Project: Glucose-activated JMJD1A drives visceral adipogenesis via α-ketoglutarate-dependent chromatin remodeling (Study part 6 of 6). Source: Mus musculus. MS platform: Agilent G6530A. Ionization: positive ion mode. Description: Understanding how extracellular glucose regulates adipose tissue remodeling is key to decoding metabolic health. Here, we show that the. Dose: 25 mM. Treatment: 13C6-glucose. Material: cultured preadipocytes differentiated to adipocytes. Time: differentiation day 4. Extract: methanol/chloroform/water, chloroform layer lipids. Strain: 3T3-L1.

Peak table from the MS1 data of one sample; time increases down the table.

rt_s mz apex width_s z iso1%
795 282.279 2.9e2 18 - -
795 527.501 2.8e2 6 - -
795 347.248 2.6e2 9 - -
795 622.610 2.4e2 5 - -
795 848.632 2.4e2 5 - -
795 249.205 2.2e2 5 - -
795 774.599 6.0e2 9 1 58
795 686.564 5.1e2 7 - -
795 806.608 4.7e2 13 1 66
795 311.312 4.4e2 19 - -
795 509.487 4.3e2 6 1 45
795 741.574 3.5e2 5 1 65
795 226.196 2.8e2 11 - -
795 435.319 2.8e2 23 - -
795 114.134 2.3e2 11 - -
796 665.546 6.8e2 7 - -
796 666.559 6.6e2 5 1 51
796 591.495 4.4e2 6 1 38
796 570.513 4.2e2 5 - -
796 648.627 3.5e2 4 - -
797 788.616 5.0e2 27 - -
797 237.178 2.9e2 11 - -
797 832.656 2.5e2 4 - -
797 371.318 2.1e2 4 - -
797 850.665 7.0e2 7 1 54
797 744.586 2.8e2 9 - -
797 371.314 2.4e2 21 - -
797 611.558 2.2e2 4 - -
797 630.609 2.2e2 7 - -
797 344.226 2.2e2 3 - -
798 185.115 4.9e2 36 - -
798 406.216 3.4e2 13 - -
798 127.110 3.0e2 24 - -
798 109.075 3.0e2 12 - -
798 437.343 2.5e2 19 - -
799 281.209 7.7e2 14 - -
799 746.581 3.3e2 11 - -
799 207.157 3.3e2 6 - -
799 472.434 2.8e2 38 - -
799 775.614 2.2e2 9 - -
799 280.162 5.7e2 15 - -
799 733.556 3.6e2 19 - -
799 852.683 2.8e2 9 1 53
799 807.607 2.6e2 3 - -
799 437.350 2.5e2 7 - -
799 169.121 2.2e2 7 - -
800 519.441 6.3e2 9 - -
800 726.621 3.2e2 5 - -
800 272.257 2.6e2 11 - -
801 114.107 4.2e2 9 - -
801 367.373 3.0e2 8 - -
801 115.077 2.7e2 33 - -
801 752.636 2.3e2 11 - -
801 311.257 7.0e2 7 - -
801 261.149 5.8e2 29 - -
801 617.511 4.6e2 4 - -
801 776.646 4.1e2 7 1 60
801 506.528 3.4e2 7 - -
801 830.662 2.8e2 7 - -
801 507.528 2.6e2 7 - -
802 150.025 5.3e2 24 - -
802 341.301 3.7e2 6 - -
802 444.402 3.4e2 19 - -
802 734.564 3.0e2 23 - -
802 712.585 3.0e2 6 1 53
802 203.124 2.7e2 19 - -
802 125.070 2.4e2 5 - -
802 139.044 2.2e2 7 - -
803 668.579 7.4e2 5 1 40
803 393.290 6.5e2 31 - -
803 296.242 6.0e2 15 - -
803 656.569 4.5e2 7 - -
803 761.588 4.4e2 25 - -
803 226.200 4.0e2 9 - -
803 631.490 3.2e2 5 - -
803 520.442 3.1e2 9 - -
803 868.674 6.6e2 7 1 65
803 538.564 4.3e2 3 - -
803 682.568 3.1e2 5 1 44
803 367.376 2.3e2 5 - -
803 698.583 2.2e2 5 - -
804 419.314 3.8e2 22 - -
804 396.354 3.6e2 15 - -
804 854.059 2.6e2 52 - -
804 684.199 2.6e2 5 1 67
804 285.295 2.2e2 9 - -
805 149.953 3.1e2 8 - -
805 203.122 2.6e2 5 - -
805 300.255 2.3e2 17 - -
805 831.667 2.1e2 9 - -
805 366.370 7.7e2 7 - -
805 664.555 6.7e2 7 1 49
805 798.678 6.3e2 4 1 76
805 780.669 6.1e2 7 1 50
805 570.541 2.8e2 4 - -
805 856.679 2.6e2 7 - -
805 820.659 2.6e2 6 - -
805 327.291 2.3e2 5 - -
805 109.072 2.2e2 11 - -
806 578.581 5.5e2 4 - -
806 700.548 4.5e2 7 1 40
806 826.651 4.2e2 8 - -
806 824.614 3.6e2 4 - -
806 523.501 3.4e2 4 - -
806 676.551 3.4e2 9 1 52
806 621.540 3.0e2 5 - -
807 694.592 6.1e2 6 1 60
807 850.638 5.6e2 6 - -
807 630.605 5.3e2 5 - -
807 657.504 5.2e2 3 - -
807 708.579 4.6e2 4 1 51
807 673.482 4.3e2 4 - -
807 297.240 2.8e2 9 - -
807 686.578 2.4e2 3 - -
807 600.552 6.5e2 5 - -
807 339.345 5.9e2 23 - -
807 381.299 5.1e2 6 - -
807 826.662 3.5e2 6 - -
807 399.346 3.4e2 15 - -
807 734.626 2.7e2 5 - -
808 101.104 3.2e2 6 - -
808 778.656 2.6e2 23 - -
809 732.555 7.7e2 21 - -
809 841.711 6.4e2 10 1 56
809 819.684 2.9e2 5 - -
809 604.540 2.8e2 8 - -
809 428.380 7.2e2 27 1 30
809 565.522 4.5e2 9 - -
809 638.649 4.1e2 3 - -
809 285.300 2.4e2 8 - -
810 155.072 5.7e2 12 - -
810 627.549 5.5e2 4 - -
810 590.578 3.3e2 5 1 46
810 406.212 2.4e2 7 - -
810 367.371 2.3e2 12 - -
811 174.130 5.2e2 6 - -
811 155.107 2.3e2 7 - -
811 854.707 2.3e2 5 - -
811 689.582 2.3e2 6 - -
811 876.799 2.2e2 6 - -
811 127.148 4.6e2 19 - -
811 127.114 2.5e2 25 - -
811 324.232 2.2e2 14 - -
812 702.566 8.0e2 4 1 65
812 127.081 3.0e2 7 - -
812 219.176 2.7e2 19 - -
812 876.684 2.4e2 6 - -
812 688.582 2.3e2 7 - -
813 596.609 4.2e2 5 1 42
813 101.108 3.3e2 31 - -
813 633.638 2.4e2 4 - -
814 650.643 5.7e2 6 1 34
814 852.681 5.4e2 6 1 61
814 203.121 2.7e2 6 - -
814 754.650 2.4e2 17 1 65
815 634.613 5.4e2 9 - -
815 635.615 4.0e2 8 - -
815 167.070 4.0e2 5 - -
815 112.077 3.4e2 5 - -
815 107.051 3.4e2 4 - -
815 493.425 2.4e2 16 - -
815 202.147 2.2e2 5 - -
815 616.599 7.5e2 8 1 56
815 535.470 6.8e2 26 1 46
815 531.475 3.3e2 3 - -
815 1371.920 2.9e2 5 1 93
815 283.268 2.5e2 5 - -
816 728.586 4.7e2 5 1 44
816 308.294 3.2e2 13 - -
816 761.585 3.0e2 6 - -
816 789.625 2.3e2 17 - -
817 694.589 8.1e2 4 1 45
817 714.569 2.2e2 5 - -
817 829.705 6.5e2 5 - -
817 116.106 6.1e2 39 - -
817 296.242 5.6e2 38 - -
817 810.637 5.4e2 7 1 70
817 226.201 3.5e2 11 - -
817 373.263 3.4e2 8 - -
817 670.589 3.3e2 3 - -
817 806.690 3.0e2 20 - -
817 533.453 2.5e2 22 1 49
818 802.637 6.0e2 5 1 56
818 631.559 5.0e2 3 - -
818 580.599 4.0e2 6 - -
818 773.659 3.0e2 11 - -
818 818.689 2.3e2 9 - -
819 341.302 5.2e2 8 - -
819 420.233 3.5e2 62 - -
819 133.086 3.4e2 18 - -
819 782.684 4.7e2 7 1 47
819 226.198 3.9e2 19 - -
819 564.537 3.1e2 3 - -
819 807.691 2.2e2 12 - -
820 339.289 6.6e2 5 1 27
820 599.507 4.4e2 10 - -
820 261.150 3.7e2 9 - -
820 396.350 3.1e2 3 - -
821 599.500 6.4e2 20 - -
821 111.088 4.8e2 17 - -
821 269.212 3.9e2 6 - -
821 466.496 7.0e2 3 - -
821 830.697 6.8e2 12 - -
821 696.611 6.4e2 5 1 49
821 381.298 3.9e2 5 - -
821 114.108 3.4e2 21 - -
821 854.066 3.2e2 6 - -
821 716.588 2.2e2 7 - -
821 130.085 2.2e2 18 - -
822 252.190 6.6e2 8 - -
822 710.598 4.8e2 4 - -
822 383.316 4.0e2 4 - -
822 529.459 3.9e2 4 1 28
822 852.645 3.8e2 3 - -
822 566.592 3.7e2 4 - -
822 207.163 3.6e2 13 - -
822 712.605 3.2e2 4 - -
822 101.072 2.7e2 5 - -
822 659.520 2.4e2 5 - -
823 605.548 5.2e2 6 - -
823 854.694 2.6e2 9 - -
823 606.615 6.3e2 5 1 44
823 692.581 6.2e2 8 1 39
823 163.134 3.6e2 18 - -
823 858.697 3.6e2 9 1 55
823 139.119 2.6e2 19 - -
823 109.071 2.3e2 11 - -
824 788.635 3.2e2 7 - -
824 820.707 2.6e2 15 - -
825 786.632 5.6e2 5 - -
825 728.581 5.0e2 5 - -
825 831.702 4.2e2 6 1 70
825 729.587 3.9e2 3 - -
825 822.715 3.2e2 5 - -
825 269.245 3.2e2 19 - -
825 448.285 3.0e2 24 - -
825 419.318 2.8e2 9 - -
825 674.630 2.7e2 7 - -
825 692.658 2.4e2 3 - -
825 799.674 2.4e2 12 - -
825 856.712 2.3e2 7 - -
825 1399.948 4.2e2 8 1 70
825 722.621 2.9e2 5 1 58
825 495.434 2.4e2 8 - -
825 388.272 2.4e2 8 - -
825 793.683 2.3e2 19 - -
826 249.203 2.9e2 9 - -
826 241.173 2.3e2 7 - -
826 812.652 2.3e2 7 - -
826 738.622 2.2e2 5 1 43
827 280.160 3.7e2 5 - -
827 600.505 3.5e2 19 - -
827 754.599 2.7e2 7 - -
827 188.128 5.2e2 11 - -
827 621.629 2.9e2 3 - -
827 280.165 2.7e2 13 - -
827 203.124 2.4e2 6 - -
827 283.260 2.3e2 8 - -
827 787.667 2.3e2 3 - -
828 846.695 5.0e2 4 1 55
828 843.728 3.5e2 6 - -
828 809.710 3.1e2 7 - -
828 109.074 3.0e2 24 - -
828 800.680 2.8e2 7 - -
828 612.553 2.6e2 7 - -
828 419.312 2.5e2 8 - -
828 519.435 2.3e2 10 - -
828 854.051 2.2e2 6 - -
828 115.076 2.2e2 8 - -
829 403.228 7.7e2 9 - -
829 480.540 5.7e2 7 1 41
829 834.718 4.5e2 15 1 70
829 523.469 3.6e2 5 - -
829 640.557 2.3e2 3 - -
829 775.676 2.8e2 12 1 55
829 117.095 2.5e2 16 - -
829 253.193 2.2e2 12 - -
829 285.298 2.2e2 10 - -
829 710.626 2.2e2 4 - -
830 730.596 5.8e2 5 1 52
830 102.127 3.8e2 17 - -
830 819.706 3.3e2 13 - -
830 820.718 3.0e2 11 - -
831 209.201 4.9e2 58 - -
831 269.212 3.6e2 8 - -
831 898.725 2.8e2 6 - -
831 448.291 2.3e2 10 - -
831 369.346 2.2e2 5 - -
831 1401.969 5.5e2 9 - -
831 194.116 5.0e2 4 - -
832 837.736 5.0e2 18 - -
832 624.641 4.4e2 5 1 55
832 830.668 2.5e2 5 - -
833 801.693 5.4e2 10 - -
833 924.012 2.3e2 28 - -
833 101.061 2.6e2 7 - -
833 594.620 2.5e2 6 - -
833 282.281 2.3e2 9 - -
833 448.451 2.2e2 5 - -
833 625.515 2.2e2 4 - -
834 1402.977 5.6e2 8 1 48
834 862.744 3.4e2 7 1 77
834 300.252 2.7e2 9 - -
834 101.065 2.7e2 13 - -
835 802.692 3.6e2 11 - -
835 722.622 3.3e2 6 - -
835 283.264 3.1e2 7 - -
835 860.730 3.1e2 10 1 66
835 255.227 2.8e2 8 - -
835 241.171 2.4e2 5 - -
835 311.313 4.2e2 17 - -
835 721.612 3.4e2 9 - -
835 107.071 2.5e2 23 - -
835 205.141 2.3e2 4 - -
836 239.150 3.6e2 11 - -
836 824.734 3.4e2 13 - -
836 130.088 3.0e2 3 - -
836 202.148 3.0e2 8 - -
837 836.733 7.7e2 19 - -
837 269.215 5.4e2 28 - -
837 821.718 3.2e2 9 - -
837 854.060 2.3e2 11 - -
837 608.633 2.2e2 5 - -
837 823.710 2.1e2 6 - -
837 535.474 5.4e2 4 - -
838 720.610 5.3e2 9 - -
838 426.367 3.6e2 11 - -
838 627.537 2.8e2 21 - -
838 419.312 2.6e2 5 - -
838 183.088 2.3e2 9 - -
839 589.517 4.1e2 19 - -
839 207.158 3.4e2 11 - -
839 724.640 5.2e2 6 - -
839 127.111 3.6e2 20 - -
839 202.143 2.8e2 25 - -
839 125.067 2.3e2 12 - -
840 850.750 3.2e2 9 - -
840 133.089 2.8e2 17 - -
840 127.080 2.7e2 14 - -
840 437.348 2.4e2 6 - -
840 524.474 2.3e2 10 - -
840 139.115 2.2e2 16 - -
841 732.605 3.0e2 11 - -
841 738.626 2.8e2 7 1 75
841 687.554 2.2e2 5 - -
841 114.108 4.4e2 13 - -
841 967.814 3.5e2 7 1 68
842 122.096 4.1e2 14 - -
842 226.200 3.1e2 7 - -
842 635.649 3.0e2 5 - -
842 125.072 2.3e2 7 - -
842 448.285 2.3e2 9 - -
842 172.099 2.2e2 4 - -
843 578.519 6.0e2 10 1 32
843 523.471 4.6e2 15 - -
843 283.266 2.8e2 9 - -
843 313.330 2.5e2 27 - -
843 115.076 2.4e2 3 - -
843 538.557 4.2e2 5 - -
843 821.726 3.5e2 9 - -
843 281.209 3.2e2 27 - -
843 219.175 3.2e2 30 - -
843 737.638 3.1e2 5 - -
843 848.749 3.0e2 18 - -
844 188.130 3.6e2 4 - -
844 145.098 3.4e2 5 - -
845 803.706 4.8e2 5 - -
845 419.308 3.2e2 9 - -
845 199.170 3.1e2 6 - -
845 324.233 2.6e2 25 - -
845 169.085 2.1e2 10 - -
845 604.534 4.8e2 11 - -
845 300.283 2.9e2 12 - -
845 472.438 2.6e2 16 - -
846 101.104 2.8e2 9 - -
846 537.496 2.7e2 7 - -
846 105.034 2.2e2 14 - -
847 420.232 4.6e2 46 - -
847 699.613 3.9e2 10 - -
847 283.260 2.5e2 7 - -
847 830.726 2.2e2 12 - -
847 401.289 5.2e2 10 - -
847 426.370 4.0e2 9 - -
847 812.726 2.3e2 11 - -
848 640.587 5.0e2 7 1 39
848 864.763 4.6e2 12 1 65
848 862.749 4.0e2 9 1 59
848 509.545 2.3e2 12 - -
849 116.107 7.4e2 29 - -
849 185.115 5.0e2 41 - -
849 114.108 4.4e2 8 - -
849 727.566 3.6e2 5 1 67
849 535.503 3.6e2 6 1 48
849 205.141 2.6e2 11 - -
849 300.253 2.4e2 9 - -
849 239.154 2.4e2 7 - -
849 829.726 3.4e2 9 - -
849 109.100 3.3e2 42 - -
849 552.504 2.4e2 9 - -
850 172.145 5.2e2 10 - -
